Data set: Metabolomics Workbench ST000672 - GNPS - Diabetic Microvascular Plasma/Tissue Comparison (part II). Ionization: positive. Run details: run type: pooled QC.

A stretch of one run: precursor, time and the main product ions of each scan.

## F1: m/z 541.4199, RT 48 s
59.0623 <58.0>
88.1149 <14.7>
100.1140 <29.3>
184.0717 <14.1>
230.2451 <20.7>
304.2588 <13.6>
319.2227 <50.0>
338.2727 <14.4>
381.2226 <15.3>
442.3848 <20.5>
478.3895 <12.8>
479.2428 <12.8>
481.1836 <17.1>
481.2574 <100.0>
481.2889 <27.1>
481.3285 <74.3>
482.2384 <12.9>
488.3427 <12.9>
488.3661 <17.3>
505.2872 <30.7>
505.3448 <17.6>
506.3566 <43.9>
506.3809 <17.6>
523.3139 <31.3>
523.3635 <35.8>
523.4037 <19.4>
524.3695 <22.4>
524.4042 <31.3>

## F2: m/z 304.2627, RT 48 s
86.0990 <2.5>
113.0601 <2.8>
203.1431 <16.0>
219.1728 <100.0>
287.2013 <3.6>
304.2623 <38.0>

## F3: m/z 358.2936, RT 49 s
59.0613 <1.2>
85.0309 <8.9>
88.1110 <3.7>
91.0565 <1.4>
98.9786 <1.8>
100.1137 <1.3>
152.0605 <2.7>
167.0860 <2.0>
196.9232 <0.9>
197.1956 <1.2>
229.0341 <3.0>
229.1248 <1.0>
247.0595 <2.1>
256.9631 <16.1>
259.2384 <1.4>
277.2429 <1.1>
295.2675 <1.1>
299.2178 <10.7>
305.2468 <5.9>
323.2380 <1.2>
323.2570 <3.1>
341.0941 <41.8>
341.2677 <3.3>
358.2936 <100.0>

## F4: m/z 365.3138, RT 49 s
59.0632 <0.7>
81.0746 <1.0>
123.1168 <8.3>
151.0878 <0.7>
156.1031 <0.9>
166.0883 <1.1>
181.1542 <0.9>
189.1444 <1.2>
226.1750 <5.0>
244.9630 <1.6>
264.2301 <0.8>
290.2685 <0.7>
292.2260 <21.8>
305.1020 <1.0>
305.2184 <0.7>
329.2480 <1.9>
329.2749 <2.0>
347.1884 <0.8>
347.2457 <1.3>
347.2746 <1.0>
348.2775 <1.3>
348.2957 <0.8>
365.3149 <100.0>

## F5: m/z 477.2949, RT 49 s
60.0834 <1.2>
88.1144 <2.0>
101.1166 <0.7>
102.1284 <22.9>
199.0661 <0.8>
264.2328 <1.5>
273.2073 <1.2>
282.2540 <3.7>
295.1111 <1.6>
307.2141 <1.0>
319.2197 <3.3>
332.1638 <1.4>
335.2216 <1.7>
351.2021 <1.4>
363.2997 <1.4>
373.2290 <1.4>
376.2495 <1.1>
377.2453 <1.8>
378.2599 <3.6>
417.1935 <2.6>
431.3327 <1.2>
441.3300 <1.2>
442.3566 <2.0>
459.3596 <5.0>
460.2871 <3.6>
460.3587 <4.9>
460.3763 <1.5>
477.2997 <100.0>

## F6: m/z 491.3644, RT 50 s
59.0616 <1.4>
100.1129 <4.4>
189.1687 <0.9>
207.1367 <1.2>
224.1388 <1.1>
291.1577 <1.1>
308.1976 <12.3>
321.2620 <1.7>
323.2705 <1.1>
329.2493 <0.9>
357.2867 <1.8>
374.2396 <8.2>
387.2589 <2.8>
392.2544 <33.3>
409.1222 <1.5>
409.2483 <1.0>
411.3596 <1.3>
413.3401 <3.9>
431.2372 <3.5>
431.2961 <2.3>
437.3383 <2.2>
455.3507 <7.8>
456.3674 <1.0>
473.3333 <1.4>
473.3532 <3.6>
473.3688 <3.5>
474.3333 <1.0>
491.3622 <100.0>

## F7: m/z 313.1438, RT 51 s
57.0726 <7.5>
91.0547 <100.0>
121.0274 <2.9>
121.1012 <4.4>
137.0602 <4.7>
142.0815 <7.9>
142.0873 <4.7>
149.0234 <95.6>
155.0629 <13.2>
205.0852 <39.0>
212.1402 <5.8>
269.1596 <6.5>
278.2202 <11.1>
295.2311 <2.3>
296.1352 <9.1>
296.2265 <9.1>
313.1443 <46.8>

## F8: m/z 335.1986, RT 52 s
91.0575 <0.8>
119.0835 <1.9>
149.0201 <6.0>
191.1480 <3.1>
201.1354 <1.3>
214.9576 <2.0>
252.2118 <2.1>
256.9549 <3.2>
256.9731 <2.8>
262.1937 <2.2>
269.1781 <0.7>
275.0604 <2.9>
335.1981 <100.0>

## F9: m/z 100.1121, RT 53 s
53.0423 <5.5>
55.0573 <100.0>
58.0700 <2.2>
83.0877 <74.2>
100.1145 <80.2>

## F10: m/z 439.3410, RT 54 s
88.1143 <4.1>
107.0892 <3.5>
145.0993 <4.7>
147.1157 <3.5>
148.1228 <3.6>
191.1451 <4.0>
223.1639 <14.6>
237.1815 <6.0>
239.1277 <4.5>
256.9601 <6.2>
285.2227 <8.2>
287.2022 <6.6>
317.2356 <6.9>
319.2323 <3.5>
321.2352 <13.1>
340.1900 <8.1>
357.3066 <13.8>
375.3114 <11.3>
375.3362 <16.8>
379.0891 <5.7>
379.3239 <5.7>
385.3066 <44.9>
386.2661 <5.7>
386.3058 <5.7>
386.3349 <3.8>
403.3238 <48.2>
421.3257 <46.7>
439.3368 <100.0>

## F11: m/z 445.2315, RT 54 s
59.0634 <17.2>
69.0837 <3.1>
202.9602 <1.3>
220.9660 <5.5>
223.2014 <11.0>
265.1426 <4.5>
271.1958 <4.5>
296.9895 <1.6>
346.0067 <1.7>
364.3270 <17.4>
374.3040 <7.1>
382.3325 <5.4>
384.9657 <3.6>
391.3300 <5.5>
392.3280 <7.3>
409.3639 <22.3>
410.3319 <3.7>
410.3482 <5.6>
427.3188 <7.6>
427.3466 <1.9>
428.3041 <1.9>
428.3294 <23.3>
445.2255 <100.0>

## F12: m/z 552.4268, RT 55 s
88.1147 <5.5>
100.1125 <3.8>
277.2124 <3.7>
279.2266 <4.0>
343.2659 <3.5>
357.2843 <4.8>
361.2728 <6.6>
371.2710 <7.3>
383.2872 <5.0>
387.3139 <5.8>
389.2638 <7.2>
391.2883 <3.8>
401.3194 <5.7>
403.3606 <3.8>
417.2909 <3.9>
421.2999 <8.3>
441.3745 <5.3>
453.3716 <9.1>
463.3594 <9.8>
481.3604 <11.1>
481.3813 <16.2>
489.3969 <7.4>
492.2971 <10.6>
492.3594 <5.3>
499.3745 <44.6>
511.3332 <6.8>
517.3871 <74.7>
535.3979 <100.0>

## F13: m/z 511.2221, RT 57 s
59.0648 <1.5>
91.0578 <1.4>
119.0844 <8.3>
175.0197 <1.8>
199.1558 <2.7>
215.0462 <14.1>
255.0702 <1.5>
293.0955 <1.9>
333.1257 <1.3>
333.1450 <1.8>
344.2582 <1.3>
345.2908 <1.3>
351.2437 <2.7>
393.1452 <40.3>
416.3625 <4.2>
430.3696 <1.5>
433.1793 <6.2>
440.3717 <2.8>
457.3395 <1.6>
458.3658 <8.7>
458.4001 <2.3>
475.3791 <3.4>
476.3776 <19.1>
493.3772 <4.6>
493.3950 <3.1>
494.3871 <17.9>
509.6231 <3.3>
511.2264 <100.0>

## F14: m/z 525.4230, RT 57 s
59.0631 <17.3>
184.0767 <0.9>
230.2544 <1.5>
279.2314 <1.1>
319.1967 <1.4>
337.2023 <2.1>
355.2097 <5.4>
405.2343 <5.8>
445.2891 <3.4>
447.3361 <2.7>
465.1990 <2.8>
465.2831 <13.6>
465.3336 <2.1>
466.2459 <3.5>
472.3549 <10.9>
489.3318 <5.7>
490.3546 <5.3>
507.3754 <2.9>
508.3794 <8.3>
525.4243 <100.0>

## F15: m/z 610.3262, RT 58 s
100.1129 <10.2>
184.0733 <1.4>
281.0513 <1.9>
333.1291 <2.5>
355.0627 <2.4>
393.1472 <11.5>
433.1709 <2.5>
511.2256 <57.2>
575.3721 <1.5>
593.4038 <2.9>
593.4780 <1.8>
610.3277 <100.0>

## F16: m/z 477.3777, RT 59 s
102.1279 <100.0>
165.0903 <8.0>
261.1267 <34.3>
317.2166 <11.1>
336.2571 <25.4>
390.2450 <8.2>
441.3316 <15.3>
459.2784 <15.6>
459.3357 <30.1>
459.3728 <22.3>
460.3657 <13.4>
475.8605 <15.9>

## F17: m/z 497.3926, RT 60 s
59.0630 <19.3>
59.0713 <4.3>
100.1145 <7.5>
127.0040 <3.2>
184.0737 <8.9>
185.0768 <11.4>
186.0798 <10.8>
293.2117 <1.6>
337.0910 <1.7>
416.3597 <1.9>
426.3468 <7.7>
434.3364 <1.9>
437.2873 <7.8>
439.1945 <5.9>
444.3355 <5.9>
444.3656 <8.9>
461.3375 <2.0>
461.3557 <2.0>
462.3144 <12.0>
479.3151 <2.0>
479.3362 <8.2>
479.3578 <14.3>
480.4003 <15.3>
495.7380 <4.2>
497.3863 <100.0>

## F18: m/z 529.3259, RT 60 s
215.0459 <3.1>
230.2476 <4.9>
231.2413 <2.0>
316.2607 <2.4>
393.1465 <7.8>
394.1499 <15.5>
433.1830 <2.4>
434.1825 <9.1>
476.3787 <4.2>
494.3866 <8.6>
512.2251 <99.2>
512.3837 <3.7>
512.3978 <5.0>
529.3320 <100.0>

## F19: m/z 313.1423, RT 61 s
65.0412 <5.4>
91.0557 <84.5>
121.0725 <3.7>
123.1174 <2.8>
147.1170 <2.0>
149.0228 <100.0>
205.0833 <28.7>
239.0681 <5.1>
253.1349 <2.6>
295.2225 <5.7>
313.1447 <41.7>

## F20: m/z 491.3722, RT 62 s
104.1071 <1.6>
105.1096 <1.1>
146.9819 <2.3>
173.0907 <1.3>
285.2451 <1.1>
286.2462 <2.2>
293.1802 <0.7>
305.1875 <0.7>
317.2496 <1.1>
359.2648 <1.0>
371.2037 <0.8>
387.2445 <1.1>
391.2635 <1.1>
392.2538 <1.5>
403.3657 <2.1>
413.3428 <0.9>
429.3510 <0.9>
431.1465 <1.1>
431.2017 <2.4>
431.2360 <3.2>
432.2200 <24.9>
435.0913 <0.9>
437.3308 <1.2>
437.3446 <2.1>
455.3470 <3.4>
473.3085 <0.9>
473.3615 <9.2>
491.3663 <100.0>

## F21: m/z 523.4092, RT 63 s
59.0631 <35.9>
79.0557 <3.0>
88.1143 <3.6>
95.0816 <2.5>
105.0671 <13.4>
106.0788 <2.6>
119.0450 <1.8>
184.0703 <3.4>
185.0775 <5.8>
237.1205 <2.6>
319.2044 <6.0>
386.1663 <9.9>
441.3714 <5.3>
443.3529 <8.9>
451.3863 <7.2>
452.3238 <5.4>
463.2464 <9.1>
463.2770 <24.6>
463.3139 <36.4>
469.3689 <2.7>
470.3776 <3.7>
478.2158 <3.7>
487.3394 <3.7>
487.3871 <8.4>
488.3378 <7.5>
505.3770 <5.7>
506.2295 <84.4>
523.4095 <100.0>

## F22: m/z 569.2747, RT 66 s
59.0628 <8.4>
86.0973 <2.4>
104.1080 <5.9>
124.9984 <7.1>
166.0636 <3.0>
184.0725 <100.0>
185.0744 <25.2>
468.2960 <4.0>
551.3262 <21.3>
552.4034 <2.9>
569.2756 <48.0>

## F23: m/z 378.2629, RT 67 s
55.0572 <5.0>
83.0863 <11.1>
99.9774 <2.4>
100.1133 <100.0>
101.0649 <2.4>
149.0250 <2.2>
255.9789 <4.3>
256.9667 <13.0>
257.9688 <13.0>
279.0882 <11.3>
279.1568 <2.7>
304.2341 <2.1>
305.2257 <3.1>
317.0346 <2.1>
318.0255 <3.7>
378.2630 <69.0>

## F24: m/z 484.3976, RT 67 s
184.0712 <6.8>
185.0761 <4.1>
247.2522 <3.4>
263.2385 <5.3>
279.2292 <7.2>
291.2311 <8.4>
303.2291 <3.9>
315.2421 <3.0>
317.2412 <3.0>
319.2686 <3.4>
333.2789 <3.1>
337.2415 <2.9>
355.2419 <4.5>
363.3207 <2.9>
371.3308 <4.3>
385.3392 <4.0>
389.3358 <12.6>
395.3292 <9.7>
403.3558 <45.1>
405.3544 <3.6>
407.3497 <4.0>
413.3408 <41.9>
421.3644 <25.7>
431.3493 <82.0>
449.3604 <73.5>
466.3183 <4.0>
467.3702 <100.0>
484.3911 <37.4>

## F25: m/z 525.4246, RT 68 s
59.0630 <15.7>
104.1083 <1.3>
184.0732 <3.5>
319.1869 <1.5>
355.2189 <1.2>
426.3369 <2.7>
447.3323 <1.8>
465.2750 <0.9>
472.3726 <1.9>
482.2616 <7.1>
489.2904 <1.0>
489.3544 <3.8>
489.4028 <1.0>
490.3540 <1.9>
492.3485 <2.9>
507.3193 <1.9>
507.4033 <13.1>
508.3737 <2.9>
508.3912 <1.0>
508.4167 <3.9>
525.4224 <100.0>

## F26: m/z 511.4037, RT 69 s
59.0616 <6.5>
119.0846 <7.6>
277.2096 <4.7>
279.2425 <7.1>
295.2223 <4.1>
321.2425 <6.3>
344.2647 <10.5>
375.1381 <4.6>
376.1364 <10.3>
405.3768 <9.5>
412.3250 <6.2>
415.3643 <6.2>
416.1789 <19.7>
416.3639 <4.8>
429.3633 <4.9>
433.3636 <4.4>
439.3523 <4.9>
440.3649 <17.0>
458.3724 <24.7>
475.3782 <11.7>
475.3973 <12.9>
476.3556 <5.1>
476.3837 <44.6>
493.3903 <27.6>
494.2133 <100.0>
494.3874 <47.7>
494.4070 <10.1>
511.4055 <59.8>

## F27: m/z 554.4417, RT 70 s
100.1125 <3.5>
184.0738 <3.2>
201.1625 <3.1>
239.1643 <2.9>
277.2155 <4.3>
279.2344 <9.0>
355.2648 <3.4>
373.2859 <4.9>
381.3062 <3.1>
385.3098 <3.4>
389.3369 <9.4>
391.2861 <9.2>
391.3575 <7.9>
403.3547 <7.1>
405.3028 <5.2>
409.2853 <3.8>
455.3873 <3.8>
465.3693 <16.4>
483.2411 <3.1>
483.3786 <10.4>
494.3372 <5.3>
495.3428 <3.5>
496.3294 <24.5>
501.3917 <57.2>
519.4011 <100.0>
537.4151 <83.0>
542.3319 <3.7>
554.4435 <44.9>

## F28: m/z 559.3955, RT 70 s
104.1099 <0.9>
162.9571 <2.5>
335.2083 <1.0>
337.2254 <0.6>
499.2258 <2.3>
499.2677 <2.1>
500.2224 <19.1>
524.4327 <0.6>
541.3919 <1.5>
557.6518 <0.8>
559.3921 <100.0>

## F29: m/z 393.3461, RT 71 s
292.2058 <2.2>
293.1848 <3.7>
302.1868 <4.7>
320.2589 <4.3>
347.2965 <2.1>
375.2869 <4.1>
376.2600 <100.0>
393.3463 <15.6>

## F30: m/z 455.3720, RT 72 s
69.0812 <4.1>
81.0730 <4.4>
129.0951 <4.5>
161.1279 <3.7>
175.1428 <5.2>
245.2171 <10.7>
263.2357 <6.4>
283.2406 <3.3>
291.2251 <6.7>
293.2374 <3.4>
319.2588 <8.8>
337.2779 <5.4>
349.3530 <3.7>
359.3239 <7.4>
373.3475 <11.4>
377.3335 <17.1>
377.3498 <13.3>
391.3496 <19.4>
391.3687 <5.8>
395.3578 <30.2>
395.3771 <5.9>
401.3387 <45.0>
419.3491 <42.5>
425.2282 <6.1>
437.3444 <8.2>
437.3533 <12.3>
437.3630 <10.3>
455.3712 <100.0>

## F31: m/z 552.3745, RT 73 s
104.1064 <2.6>
184.0722 <12.7>
476.3087 <7.2>
494.3210 <100.0>
517.3884 <8.3>
535.3987 <3.6>
552.3674 <21.7>

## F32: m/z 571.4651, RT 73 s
59.0629 <16.9>
104.1082 <12.3>
124.9998 <5.2>
184.0721 <100.0>
185.0744 <28.8>
186.0799 <21.4>
482.3982 <4.2>
503.3172 <3.2>
536.3833 <17.0>
536.4203 <7.2>
545.3329 <3.3>
553.3355 <43.6>
553.4512 <3.4>
569.5125 <4.5>
569.5361 <5.5>
571.4653 <81.7>

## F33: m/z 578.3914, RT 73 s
184.0728 <21.1>
502.3283 <5.5>
520.3383 <100.0>
578.3907 <12.9>

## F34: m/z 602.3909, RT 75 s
104.1088 <3.0>
184.0728 <13.2>
526.3308 <5.8>
544.3381 <100.0>
602.3912 <9.1>

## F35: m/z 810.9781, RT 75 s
104.1064 <5.1>
184.0743 <1.2>
291.2349 <2.3>
337.2705 <0.8>
406.2691 <0.6>
455.1746 <1.9>
455.2054 <1.4>
479.1747 <1.9>
499.2143 <1.3>
502.3187 <2.6>
502.3459 <1.0>
526.3226 <1.0>
539.3137 <2.4>
543.3211 <1.0>
544.3344 <4.8>
551.3126 <4.2>
551.7943 <0.7>
551.8175 <0.7>
558.2888 <4.2>
559.2960 <1.0>
560.3112 <1.7>
793.5203 <0.8>
793.5720 <1.7>
808.3875 <2.1>
810.9794 <100.0>

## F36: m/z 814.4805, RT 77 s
104.1062 <5.4>
184.0716 <7.6>
337.2701 <2.4>
483.2480 <35.7>
484.2463 <9.2>
507.2482 <12.2>
508.2511 <6.9>
520.3358 <23.1>
521.3381 <9.3>
522.3259 <2.4>
542.3174 <100.0>
543.3043 <3.7>
543.3316 <33.2>
544.3081 <2.6>
544.3349 <21.4>
545.3467 <10.6>
558.2747 <5.5>
566.3161 <63.6>
567.3257 <24.3>
568.3231 <6.1>
568.3333 <3.7>
590.3059 <2.1>
590.3244 <2.5>
640.2869 <2.6>
812.3891 <6.6>
814.4753 <65.4>

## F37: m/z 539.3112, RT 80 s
86.0983 <1.1>
104.1071 <8.7>
162.9462 <1.6>
184.0734 <1.8>
240.0999 <2.1>
319.1939 <5.3>
337.2731 <3.6>
379.2758 <1.1>
391.3541 <2.0>
439.1870 <2.2>
443.1856 <1.6>
443.2587 <1.8>
455.1851 <10.0>
467.3933 <1.6>
485.3951 <2.6>
486.3976 <1.7>
499.2113 <1.1>
502.2632 <3.6>
502.3293 <15.8>
503.3295 <1.7>
503.4082 <6.3>
504.4145 <6.7>
509.7766 <6.1>
510.2768 <1.1>
521.4178 <16.0>
522.4219 <2.4>
537.5900 <1.3>
539.3116 <100.0>

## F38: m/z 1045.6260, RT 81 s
104.1069 <2.1>
184.0747 <3.7>
467.2684 <2.5>
502.3306 <3.2>
520.3359 <100.0>
526.3467 <17.8>
542.3181 <2.8>
543.3285 <5.7>
544.3370 <55.4>
568.3344 <6.0>
1039.6731 <4.1>

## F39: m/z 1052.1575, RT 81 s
104.1067 <1.1>
184.0709 <1.1>
483.2552 <0.7>
502.3299 <0.6>
520.3382 <7.9>
521.3457 <1.8>
534.3442 <0.8>
542.3181 <4.5>
543.3162 <0.9>
544.3439 <0.7>
545.3289 <0.9>
558.3011 <0.9>
559.3073 <0.7>
566.3276 <0.6>
792.4739 <0.6>
792.5130 <0.5>
1039.6462 <0.7>
1040.6642 <1.0>
1040.7032 <1.4>
1041.6682 <2.1>
1041.7026 <0.5>
1042.6776 <1.0>
1048.8276 <0.6>
1052.1569 <100.0>

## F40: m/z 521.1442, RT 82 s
86.0977 <4.5>
104.1078 <23.5>
105.1111 <6.7>
124.9999 <6.7>
166.0626 <2.2>
184.0732 <100.0>
185.0759 <30.3>
258.1100 <2.8>
338.2783 <4.6>
444.2597 <2.9>
502.3291 <3.4>
503.3322 <63.4>

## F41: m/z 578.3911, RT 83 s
104.1076 <2.6>
184.0729 <12.1>
502.3272 <7.0>
520.3395 <100.0>
578.3918 <11.7>

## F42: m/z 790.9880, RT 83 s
104.1074 <6.3>
184.0723 <14.8>
386.0595 <2.7>
459.2624 <3.2>
483.2424 <22.9>
484.2487 <9.9>
496.3364 <8.2>
502.3439 <5.6>
507.2479 <7.1>
518.3231 <16.1>
519.3241 <7.4>
520.3392 <76.8>
521.3322 <13.7>
521.3515 <7.8>
522.3535 <3.1>
538.2947 <3.5>
542.3205 <100.0>
543.3132 <9.7>
543.3363 <11.4>
544.3346 <11.4>
545.3413 <2.6>
546.3405 <2.1>
566.3224 <8.1>
623.4282 <2.3>
730.3627 <4.9>
731.2482 <3.7>
790.9869 <98.1>

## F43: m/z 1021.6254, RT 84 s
184.0730 <3.2>
496.3366 <5.1>
502.3435 <6.0>
520.3376 <100.0>
526.3405 <4.7>
542.3232 <4.1>
543.3282 <5.1>
544.3375 <26.6>
787.4783 <3.4>

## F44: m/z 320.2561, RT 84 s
88.1173 <2.6>
98.9725 <6.9>
200.0560 <10.7>
260.1193 <4.4>
302.2128 <2.4>
303.2288 <7.2>
320.2600 <100.0>

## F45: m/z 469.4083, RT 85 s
85.0295 <2.6>
133.1001 <2.4>
135.1162 <2.4>
149.1322 <2.4>
161.1321 <2.9>
245.2266 <2.7>
263.2379 <3.7>
291.2308 <16.1>
309.2433 <3.5>
327.2565 <2.5>
331.3334 <3.1>
349.1673 <4.2>
349.3466 <9.7>
367.3558 <14.6>
379.3402 <2.1>
397.3449 <14.1>
405.3715 <6.5>
415.3564 <100.0>
433.3672 <94.5>
451.3795 <12.8>

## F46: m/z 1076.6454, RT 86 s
104.1071 <10.1>
184.0706 <8.7>
483.2484 <22.6>
496.3409 <24.4>
497.3525 <6.8>
499.2185 <8.7>
518.3223 <79.4>
519.3253 <14.6>
520.3373 <9.0>
521.3428 <9.5>
534.2887 <14.5>
535.2875 <4.8>
536.2894 <15.0>
537.2949 <11.9>
542.3221 <100.0>
543.3282 <5.3>
558.2885 <37.3>
558.3160 <9.2>
559.2958 <4.9>
566.3030 <5.3>
582.3193 <5.0>
608.3122 <28.9>
798.4940 <5.9>
807.4649 <5.9>
1013.6116 <9.3>
1016.5706 <5.3>
1016.6233 <5.3>
1040.6544 <8.1>

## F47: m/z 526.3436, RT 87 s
59.0656 <1.2>
100.1164 <0.5>
104.1058 <4.0>
131.0077 <2.0>
161.0201 <1.6>
219.1750 <4.5>
261.1215 <1.2>
287.2601 <0.6>
308.1553 <0.9>
327.1935 <1.5>
337.2601 <1.3>
337.2780 <1.6>
385.2752 <5.1>
423.2511 <3.7>
425.1459 <2.8>
467.2758 <25.9>
473.3688 <1.6>
483.2394 <2.0>
485.2924 <0.8>
509.3747 <2.0>
509.3985 <3.8>
509.4122 <2.0>
518.3158 <5.3>
526.3448 <100.0>

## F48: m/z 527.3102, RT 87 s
59.0631 <14.0>
86.0982 <1.2>
104.1093 <6.5>
184.0747 <8.1>
240.0960 <1.8>
286.9408 <1.7>
292.2067 <3.7>
313.2797 <3.3>
319.1941 <1.4>
386.2766 <3.5>
405.3807 <1.2>
455.1972 <6.8>
468.2805 <15.3>
478.3465 <2.6>
479.2699 <3.3>
495.3409 <1.3>
496.3364 <1.8>
497.7712 <3.9>
497.7890 <0.9>
502.3004 <0.9>
502.3275 <3.8>
509.4334 <0.9>
510.3279 <5.8>
510.3864 <0.9>
520.3351 <1.8>
525.7337 <1.4>
525.7985 <1.4>
527.3165 <100.0>

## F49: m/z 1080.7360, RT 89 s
483.2499 <7.9>
496.3394 <5.2>
497.3342 <2.1>
518.3182 <18.2>
519.3290 <2.6>
534.2962 <5.5>
542.3208 <100.0>
544.3272 <2.1>
568.3365 <7.2>
585.3118 <3.7>
1080.7361 <82.5>

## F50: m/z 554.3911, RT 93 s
104.1080 <2.7>
184.0733 <15.9>
478.3285 <8.2>
496.3394 <100.0>
554.3917 <12.1>

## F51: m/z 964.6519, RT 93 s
459.2502 <8.2>
496.3385 <21.0>
518.3207 <100.0>
964.6628 <25.7>
